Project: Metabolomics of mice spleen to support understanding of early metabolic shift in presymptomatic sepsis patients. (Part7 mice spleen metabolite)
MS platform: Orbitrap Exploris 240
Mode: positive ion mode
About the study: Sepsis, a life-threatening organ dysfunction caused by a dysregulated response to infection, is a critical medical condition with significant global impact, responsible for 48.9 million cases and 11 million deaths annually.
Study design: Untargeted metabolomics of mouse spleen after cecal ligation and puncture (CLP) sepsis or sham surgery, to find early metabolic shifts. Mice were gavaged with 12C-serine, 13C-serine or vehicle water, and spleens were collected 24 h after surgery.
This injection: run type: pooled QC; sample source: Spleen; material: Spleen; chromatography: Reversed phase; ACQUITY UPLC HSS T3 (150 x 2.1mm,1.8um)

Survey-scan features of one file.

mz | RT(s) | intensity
157.133 | 401 | 8.2e5
609.656 | 401 | 7.2e5
474.272 | 401 | 5.1e5
651.746 | 401 | 4.5e5
711.922 | 401 | 4.0e5
255.110 | 401 | 3.3e5
630.359 | 401 | 2.8e5
480.250 | 402 | 1.7e6
332.218 | 402 | 9.0e5
366.202 | 402 | 6.7e5
319.108 | 402 | 5.7e5
285.121 | 402 | 4.2e5
104.053 | 402 | 3.7e5
267.180 | 402 | 3.3e5
275.160 | 403 | 2.1e6
664.105 | 403 | 1.2e6
336.137 | 403 | 1.1e6
788.909 | 403 | 8.2e5
749.409 | 403 | 6.4e5
749.158 | 403 | 6.4e5
412.209 | 403 | 5.5e5
554.811 | 403 | 3.6e5
884.803 | 403 | 3.3e5
257.149 | 403 | 2.6e6
520.333 | 403 | 2.5e6
582.786 | 403 | 1.4e6
237.123 | 403 | 1.0e6
419.209 | 403 | 7.7e5
817.685 | 403 | 7.2e5
817.434 | 403 | 6.6e5
527.314 | 403 | 6.6e5
259.105 | 403 | 6.4e5
628.664 | 403 | 6.4e5
275.113 | 403 | 6.3e5
309.181 | 403 | 6.3e5
799.926 | 403 | 4.7e5
799.674 | 403 | 4.7e5
654.148 | 403 | 3.4e5
229.154 | 403 | 3.0e5
407.265 | 404 | 1.6e6
318.181 | 404 | 1.5e6
400.184 | 404 | 1.4e6
649.380 | 404 | 1.3e6
357.214 | 404 | 6.6e5
186.149 | 404 | 5.0e5
240.180 | 404 | 4.4e5
654.349 | 404 | 4.3e5
713.423 | 404 | 4.0e5
453.282 | 404 | 3.8e5
306.191 | 404 | 3.5e5
612.697 | 404 | 3.1e5
473.279 | 404 | 2.9e5
490.246 | 405 | 1.7e6
283.126 | 405 | 7.5e5
492.318 | 405 | 4.3e5
206.154 | 405 | 4.3e5
435.272 | 405 | 3.3e5
201.123 | 405 | 2.8e5
251.139 | 405 | 2.8e6
243.170 | 405 | 2.1e6
273.121 | 405 | 8.7e5
132.102 | 405 | 6.2e5
340.259 | 405 | 5.0e5
302.149 | 405 | 4.0e5
164.074 | 405 | 3.9e5
322.176 | 405 | 3.2e5
490.290 | 406 | 1.4e6
331.650 | 406 | 7.9e5
301.152 | 406 | 7.3e5
180.102 | 406 | 7.1e5
206.084 | 406 | 4.6e5
310.149 | 406 | 3.9e5
174.058 | 406 | 3.8e5
662.294 | 406 | 3.7e5
158.081 | 406 | 3.7e5
425.276 | 406 | 3.2e5
496.298 | 406 | 2.8e5
605.406 | 407 | 2.2e6
564.359 | 407 | 2.0e6
528.790 | 407 | 1.4e6
291.134 | 407 | 6.6e5
309.144 | 407 | 6.4e5
403.940 | 407 | 6.1e5
362.208 | 407 | 4.7e5
315.105 | 407 | 4.6e5
812.950 | 407 | 4.3e5
233.102 | 407 | 3.5e5
813.200 | 407 | 3.4e5
489.790 | 407 | 3.1e5
574.683 | 407 | 3.0e5
117.091 | 407 | 2.8e5
572.814 | 407 | 2.3e6
401.276 | 407 | 1.2e6
355.138 | 407 | 1.2e6
333.156 | 407 | 1.1e6
444.277 | 407 | 9.6e5
413.276 | 407 | 7.7e5
193.143 | 407 | 6.3e5
435.257 | 407 | 4.8e5
423.258 | 407 | 4.7e5
707.421 | 407 | 3.9e5
215.125 | 407 | 3.7e5
414.740 | 407 | 3.3e5
650.561 | 407 | 2.7e5
527.753 | 408 | 1.1e6
347.171 | 408 | 6.8e5
483.964 | 408 | 5.7e5
352.221 | 409 | 1.1e6
295.129 | 409 | 1.1e6
679.875 | 409 | 9.9e5
660.602 | 409 | 8.5e5
299.138 | 409 | 8.1e5
387.297 | 409 | 7.2e5
660.853 | 409 | 6.4e5
817.184 | 409 | 4.0e5
213.160 | 409 | 3.1e5
817.470 | 409 | 3.1e5
199.144 | 409 | 2.8e5
953.213 | 409 | 2.7e5
415.303 | 409 | 1.4e6
496.313 | 409 | 6.0e5
433.245 | 409 | 5.6e5
817.327 | 409 | 4.9e5
660.350 | 409 | 4.7e5
372.189 | 409 | 3.7e5
880.132 | 409 | 3.3e5
661.102 | 409 | 3.3e5
612.413 | 409 | 3.2e5
817.041 | 409 | 3.2e5
834.480 | 409 | 3.1e5
249.127 | 410 | 2.7e6
210.110 | 410 | 1.9e6
608.384 | 410 | 1.3e6
316.223 | 410 | 1.2e6
905.510 | 410 | 1.0e6
573.283 | 410 | 8.3e5
188.128 | 410 | 7.0e5
338.205 | 410 | 6.0e5
350.207 | 410 | 5.7e5
523.349 | 410 | 5.2e5
595.975 | 410 | 4.8e5
332.218 | 410 | 4.7e5
487.195 | 410 | 4.1e5
611.336 | 410 | 3.9e5
185.128 | 410 | 3.4e5
504.302 | 410 | 3.3e5
612.105 | 410 | 2.8e5
579.316 | 411 | 1.3e6
605.120 | 411 | 1.1e6
605.320 | 411 | 9.6e5
604.919 | 411 | 8.8e5
466.291 | 411 | 8.5e5
761.644 | 411 | 6.7e5
761.392 | 411 | 5.8e5
120.081 | 411 | 5.6e5
605.520 | 411 | 5.4e5
317.126 | 411 | 4.6e5
379.095 | 411 | 4.4e5
95.085 | 411 | 4.2e5
769.623 | 411 | 4.0e5
84.017 | 411 | 3.9e5
84.045 | 411 | 3.7e5
622.316 | 411 | 3.6e5
153.091 | 411 | 3.0e5
141.091 | 411 | 2.8e5
152.107 | 411 | 2.7e5
709.623 | 411 | 1.5e6
709.372 | 411 | 1.2e6
675.327 | 411 | 9.9e5
500.356 | 411 | 9.4e5
290.150 | 411 | 9.0e5
302.207 | 411 | 7.1e5
692.862 | 411 | 5.7e5
359.229 | 411 | 4.6e5
744.227 | 411 | 4.5e5
693.113 | 411 | 4.0e5
567.900 | 411 | 3.6e5
232.154 | 411 | 3.4e5
744.428 | 411 | 3.2e5
172.133 | 412 | 2.0e6
342.239 | 412 | 1.9e6
487.259 | 412 | 1.4e6
226.141 | 412 | 1.2e6
155.107 | 412 | 1.0e6
744.026 | 412 | 4.8e5
173.117 | 412 | 4.7e5
444.318 | 412 | 4.2e5
623.318 | 412 | 4.1e5
874.226 | 412 | 4.0e5
787.253 | 412 | 3.7e5
699.782 | 412 | 3.2e5
472.324 | 412 | 3.0e5
874.477 | 412 | 2.7e5
773.907 | 413 | 2.3e6
774.158 | 413 | 2.1e6
773.656 | 413 | 1.3e6
652.412 | 413 | 6.7e5
655.878 | 413 | 6.7e5
619.325 | 413 | 6.6e5
619.528 | 413 | 5.5e5
194.115 | 413 | 5.0e5
656.046 | 413 | 4.5e5
109.101 | 413 | 3.9e5
326.709 | 413 | 3.6e5
520.764 | 413 | 3.3e5
786.852 | 413 | 2.9e5
316.166 | 413 | 2.1e6
352.166 | 413 | 9.7e5
564.642 | 413 | 6.4e5
364.223 | 413 | 5.0e5
488.637 | 413 | 5.0e5
846.459 | 413 | 4.5e5
581.354 | 413 | 3.5e5
267.132 | 414 | 2.0e6
547.266 | 414 | 1.9e6
200.128 | 414 | 1.5e6
274.137 | 414 | 9.2e5
332.214 | 414 | 4.5e5
727.382 | 414 | 4.4e5
411.200 | 414 | 4.3e5
389.219 | 414 | 4.3e5
140.107 | 414 | 3.5e5
241.068 | 414 | 3.0e5
331.163 | 415 | 1.3e6
564.282 | 415 | 1.2e6
696.438 | 415 | 6.8e5
348.723 | 415 | 4.6e5
357.236 | 415 | 4.0e5
687.386 | 415 | 3.3e5
511.347 | 415 | 2.6e6
283.142 | 415 | 1.8e6
608.681 | 415 | 1.7e6
72.081 | 415 | 1.3e6
589.290 | 415 | 8.0e5
865.234 | 415 | 6.8e5
848.428 | 415 | 5.6e5
185.165 | 415 | 4.8e5
548.327 | 415 | 4.6e5
373.245 | 415 | 3.3e5
413.098 | 415 | 3.2e5
842.629 | 416 | 2.0e6
865.635 | 416 | 1.9e6
865.434 | 416 | 1.4e6
865.835 | 416 | 1.3e6
842.427 | 416 | 1.3e6
842.830 | 416 | 1.3e6
866.036 | 416 | 1.1e6
843.030 | 416 | 9.0e5
848.228 | 416 | 8.0e5
731.724 | 416 | 7.9e5
679.345 | 416 | 7.8e5
825.224 | 416 | 7.6e5
721.530 | 416 | 7.4e5
825.022 | 416 | 7.3e5
825.424 | 416 | 7.0e5
721.364 | 416 | 6.3e5
848.027 | 416 | 6.0e5
701.327 | 416 | 5.7e5
702.192 | 416 | 5.3e5
348.195 | 416 | 5.3e5
588.433 | 416 | 5.1e5
687.686 | 416 | 4.4e5
842.231 | 416 | 4.2e5
498.804 | 416 | 3.7e5
847.828 | 416 | 3.4e5
340.163 | 416 | 3.1e5
750.862 | 417 | 2.2e6
767.175 | 417 | 1.6e6
613.741 | 417 | 1.5e6
613.942 | 417 | 1.5e6
766.925 | 417 | 1.4e6
365.147 | 417 | 1.3e6
500.910 | 417 | 1.3e6
276.180 | 417 | 1.1e6
766.674 | 417 | 1.0e6
614.142 | 417 | 7.3e5
613.540 | 417 | 7.1e5
379.249 | 417 | 6.9e5
843.233 | 417 | 5.5e5
614.343 | 417 | 5.1e5
511.619 | 417 | 3.8e5
702.359 | 417 | 3.2e5
408.251 | 417 | 3.1e5
608.124 | 417 | 2.8e6
608.324 | 417 | 1.7e6
607.722 | 417 | 1.7e6
608.525 | 417 | 9.4e5
765.148 | 417 | 9.4e5
84.407 | 417 | 8.1e5
773.132 | 417 | 7.0e5
628.326 | 417 | 6.7e5
764.897 | 417 | 5.7e5
478.266 | 417 | 5.6e5
772.881 | 417 | 5.2e5
628.126 | 417 | 5.1e5
227.175 | 417 | 4.7e5
84.379 | 417 | 4.4e5
294.179 | 417 | 4.4e5
790.401 | 417 | 3.7e5
790.651 | 417 | 3.3e5
330.239 | 417 | 3.1e5
788.112 | 417 | 2.9e5
301.152 | 418 | 2.7e6
713.127 | 418 | 2.3e6
712.876 | 418 | 1.5e6
529.921 | 418 | 1.3e6
180.102 | 418 | 1.2e6
437.274 | 418 | 1.1e6
570.703 | 418 | 6.5e5
933.523 | 418 | 4.3e5
453.344 | 418 | 3.9e5
805.369 | 418 | 3.3e5
115.075 | 418 | 2.9e5
933.286 | 418 | 2.7e5
415.292 | 419 | 2.7e6
247.111 | 419 | 2.5e6
401.262 | 419 | 9.5e5
536.337 | 419 | 9.0e5
219.063 | 419 | 8.2e5
682.336 | 419 | 8.2e5
933.346 | 419 | 5.7e5
570.502 | 419 | 4.8e5
933.467 | 419 | 4.7e5
950.500 | 419 | 3.7e5
933.405 | 419 | 2.9e5
777.411 | 419 | 1.9e6
777.662 | 419 | 1.8e6
763.422 | 419 | 1.4e6
777.160 | 419 | 1.1e6
763.171 | 419 | 1.0e6
610.938 | 419 | 1.0e6
611.139 | 419 | 7.8e5
311.142 | 419 | 7.7e5
500.345 | 419 | 7.1e5
611.339 | 419 | 6.6e5
610.738 | 419 | 6.5e5
622.331 | 419 | 5.9e5
622.130 | 419 | 5.6e5
621.929 | 419 | 5.4e5
622.531 | 419 | 3.7e5
678.868 | 419 | 3.2e5
231.170 | 419 | 2.9e5
802.664 | 420 | 1.6e6
320.207 | 420 | 1.2e6
802.414 | 420 | 9.8e5
382.210 | 420 | 7.0e5
642.533 | 420 | 4.8e5
757.868 | 420 | 2.8e5
642.132 | 420 | 2.8e5
874.970 | 421 | 2.0e6
113.060 | 421 | 1.6e6
318.181 | 421 | 1.4e6
219.123 | 421 | 1.1e6
423.275 | 421 | 9.3e5
352.166 | 421 | 8.1e5
299.110 | 421 | 4.8e5
81.874 | 421 | 4.7e5
530.830 | 421 | 4.5e5
81.930 | 421 | 3.9e5
324.190 | 421 | 3.8e5
340.163 | 421 | 2.9e5
590.976 | 421 | 2.8e5
747.856 | 421 | 2.0e6
704.339 | 421 | 6.9e5
801.386 | 421 | 6.7e5
772.383 | 421 | 5.6e5
227.212 | 421 | 5.2e5
727.755 | 421 | 4.9e5
691.864 | 421 | 4.7e5
783.470 | 421 | 4.5e5
733.414 | 421 | 4.4e5
720.307 | 421 | 4.3e5
747.820 | 421 | 3.4e5
77.039 | 421 | 3.3e5
819.424 | 421 | 3.0e5
759.346 | 421 | 2.7e5
823.686 | 422 | 2.5e6
659.351 | 422 | 1.5e6
659.551 | 422 | 1.3e6
763.824 | 422 | 1.0e6
445.288 | 422 | 9.7e5
659.751 | 422 | 9.1e5
659.150 | 422 | 8.9e5
747.220 | 422 | 8.7e5
747.620 | 422 | 8.7e5
747.420 | 422 | 8.5e5
733.213 | 422 | 7.7e5
778.767 | 422 | 7.3e5
733.012 | 422 | 6.7e5
378.239 | 422 | 6.5e5
299.140 | 422 | 6.0e5
819.977 | 422 | 5.4e5
774.815 | 422 | 5.1e5
692.115 | 422 | 5.0e5
316.223 | 422 | 4.5e5
346.234 | 422 | 4.4e5
747.019 | 422 | 4.2e5
763.324 | 422 | 3.9e5
767.754 | 422 | 3.8e5
81.986 | 422 | 3.6e5
